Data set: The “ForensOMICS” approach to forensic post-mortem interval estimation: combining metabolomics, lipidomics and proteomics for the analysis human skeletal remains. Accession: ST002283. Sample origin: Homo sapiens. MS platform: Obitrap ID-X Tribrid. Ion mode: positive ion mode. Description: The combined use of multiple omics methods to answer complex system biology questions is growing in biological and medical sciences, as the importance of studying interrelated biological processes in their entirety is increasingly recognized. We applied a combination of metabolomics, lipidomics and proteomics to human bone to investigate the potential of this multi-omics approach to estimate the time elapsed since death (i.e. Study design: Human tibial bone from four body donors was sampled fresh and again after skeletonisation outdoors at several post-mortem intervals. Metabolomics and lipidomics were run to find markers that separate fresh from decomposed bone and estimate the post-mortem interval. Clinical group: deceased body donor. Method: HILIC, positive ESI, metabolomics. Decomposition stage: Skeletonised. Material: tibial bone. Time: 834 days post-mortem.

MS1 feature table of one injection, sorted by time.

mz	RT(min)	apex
137.3526	1.88	1.1e5
107.1901	1.88	1.1e5
137.3553	1.88	9.6e4
142.8587	1.88	9.2e4
521.3833	1.92	3.8e5
470.3488	1.92	3.4e5
207.1584	1.92	3.2e5
629.4680	1.92	3.0e5
833.5058	1.92	2.7e5
148.3592	1.92	2.5e5
521.8276	1.92	2.3e5
129.8717	1.92	2.1e5
153.8624	1.92	2.1e5
148.3621	1.92	1.8e5
124.9799	1.92	1.8e5
116.9739	1.92	1.7e5
153.8655	1.92	1.6e5
142.8566	1.92	1.4e5
159.3657	1.92	1.4e5
570.9115	1.93	3.8e5
628.9531	1.94	3.7e5
548.8993	1.94	3.0e5
128.0702	1.95	1.2e5
617.9606	1.96	1.7e5
566.4123	1.97	1.7e5
554.3924	1.98	3.6e5
923.6363	2.00	3.9e5
170.3757	2.00	3.8e5
762.0463	2.00	3.3e5
432.2793	2.00	3.3e5
627.0995	2.00	3.2e5
175.8752	2.00	3.1e5
718.0205	2.00	3.0e5
170.3720	2.00	2.9e5
164.9978	2.00	2.4e5
164.9942	2.00	2.0e5
227.1635	2.01	2.9e5
209.1528	2.01	2.7e5
452.3577	2.01	2.3e5
691.9973	2.02	3.9e5
186.8860	2.02	1.9e5
187.0072	2.02	1.5e5
496.3835	2.04	2.0e5
761.0286	2.05	3.0e5
192.3898	2.05	2.7e5
329.0042	2.05	2.4e5
207.1220	2.06	8.1e4
370.2950	2.07	1.7e5
200.2366	2.07	8.9e4
407.1694	2.08	2.3e5
676.4775	2.08	2.0e5
518.6977	2.09	3.7e5
543.3858	2.09	3.3e5
535.8354	2.09	3.0e5
266.1718	2.09	2.0e5
256.1283	2.09	1.8e5
388.2537	2.09	1.4e5
579.3594	2.10	3.3e5
245.1276	2.10	2.5e5
557.3910	2.11	3.9e5
299.1093	2.11	2.8e5
764.0280	2.12	3.3e5
608.7653	2.12	2.7e5
556.4039	2.12	2.0e5
515.3650	2.12	1.1e5
601.4166	2.13	3.4e5
562.7238	2.13	2.1e5
786.0412	2.14	3.6e5
425.1800	2.14	3.2e5
578.9188	2.14	1.5e5
728.4412	2.14	1.3e5
102.0910	2.14	1.1e5
297.2417	2.14	9.8e4
215.1248	2.15	3.7e5
559.0552	2.15	3.4e5
772.4677	2.15	3.3e5
644.4555	2.15	3.1e5
544.3805	2.15	3.1e5
807.5535	2.15	3.0e5
294.1327	2.15	3.0e5
600.4297	2.15	2.8e5
829.5652	2.15	2.5e5
237.1689	2.15	2.5e5
666.9706	2.15	2.2e5
417.2640	2.15	2.1e5
592.0761	2.15	2.0e5
193.1428	2.15	2.0e5
645.7802	2.15	1.8e5
230.1742	2.15	1.3e5
100.2375	2.15	1.2e5
100.2357	2.15	1.1e5
102.6834	2.15	1.1e5
102.6273	2.15	1.0e5
446.2281	2.15	8.0e4
111.0912	2.15	8.0e4
616.0938	2.16	2.6e5
606.7502	2.16	2.1e5
574.0649	2.16	1.9e5
365.1592	2.17	3.1e5
631.1026	2.17	1.8e5
328.1857	2.17	9.1e4
272.1848	2.18	1.9e5
196.0822	2.18	1.1e5
284.2211	2.18	7.9e4
588.4053	2.19	3.8e5
845.5867	2.19	3.7e5
229.1174	2.19	3.7e5
732.5084	2.19	3.6e5
363.2021	2.19	3.0e5
904.6907	2.19	2.9e5
187.1070	2.19	2.8e5
573.7308	2.19	2.7e5
384.2224	2.19	2.7e5
513.8872	2.19	2.6e5
675.4685	2.19	2.6e5
478.9738	2.19	2.6e5
283.1507	2.19	2.5e5
268.1745	2.19	2.5e5
621.8920	2.19	2.3e5
876.6588	2.19	2.3e5
816.6386	2.19	2.3e5
603.0825	2.19	2.2e5
327.2001	2.19	2.0e5
195.1373	2.19	1.9e5
239.1382	2.19	1.9e5
684.5605	2.19	1.8e5
268.1284	2.19	1.7e5
325.1976	2.19	1.7e5
832.6335	2.19	1.7e5
433.2827	2.19	1.7e5
663.4525	2.19	1.5e5
327.0072	2.19	1.5e5
469.3595	2.19	1.4e5
788.6072	2.19	1.4e5
533.3392	2.19	1.4e5
506.3915	2.19	1.3e5
172.1326	2.19	1.3e5
149.0228	2.19	7.8e4
197.0914	2.19	1.0e5
251.0993	2.21	6.4e4
280.1170	2.22	2.4e5
253.1637	2.22	8.7e4
549.3414	2.23	3.9e5
242.2834	2.23	3.2e5
173.4580	2.23	3.2e5
776.5347	2.23	3.0e5
711.1580	2.23	2.7e5
314.1701	2.23	2.5e5
292.1259	2.23	2.3e5
342.3723	2.23	2.2e5
718.4924	2.23	2.2e5
483.3754	2.23	2.1e5
948.7164	2.23	2.0e5
608.3840	2.23	2.0e5
772.6124	2.23	1.9e5
992.7425	2.23	1.9e5
340.3566	2.23	1.8e5
186.1118	2.23	1.7e5
552.6848	2.23	1.6e5
640.5339	2.23	1.6e5
244.1536	2.23	1.6e5
489.3122	2.23	1.5e5
526.4301	2.23	1.5e5
596.5082	2.23	1.5e5
438.3781	2.23	1.5e5
728.5864	2.23	1.5e5
687.9320	2.23	1.5e5
257.0987	2.23	1.4e5
643.9059	2.23	1.4e5
195.1122	2.23	1.4e5
753.4685	2.23	1.4e5
358.2427	2.23	1.3e5
920.6846	2.23	1.3e5
577.8670	2.23	1.3e5
225.1226	2.23	1.3e5
236.1274	2.23	1.3e5
372.2237	2.23	1.2e5
336.1522	2.23	1.2e5
197.1279	2.23	1.2e5
243.1332	2.23	1.2e5
270.3147	2.23	1.2e5
740.4612	2.23	1.1e5
682.9972	2.23	1.1e5
817.6418	2.23	1.1e5
896.1051	2.23	1.1e5
445.2875	2.23	1.1e5
393.2094	2.23	1.1e5
287.1592	2.23	1.1e5
696.9811	2.23	1.0e5
472.2741	2.23	1.0e5
744.5810	2.23	9.4e4
349.1830	2.23	9.2e4
309.1411	2.23	9.1e4
239.0806	2.23	9.0e4
964.7112	2.23	8.7e4
632.4310	2.23	8.0e4
521.3335	2.23	8.0e4
480.4245	2.23	8.0e4
394.3519	2.23	8.0e4
169.0966	2.23	7.9e4
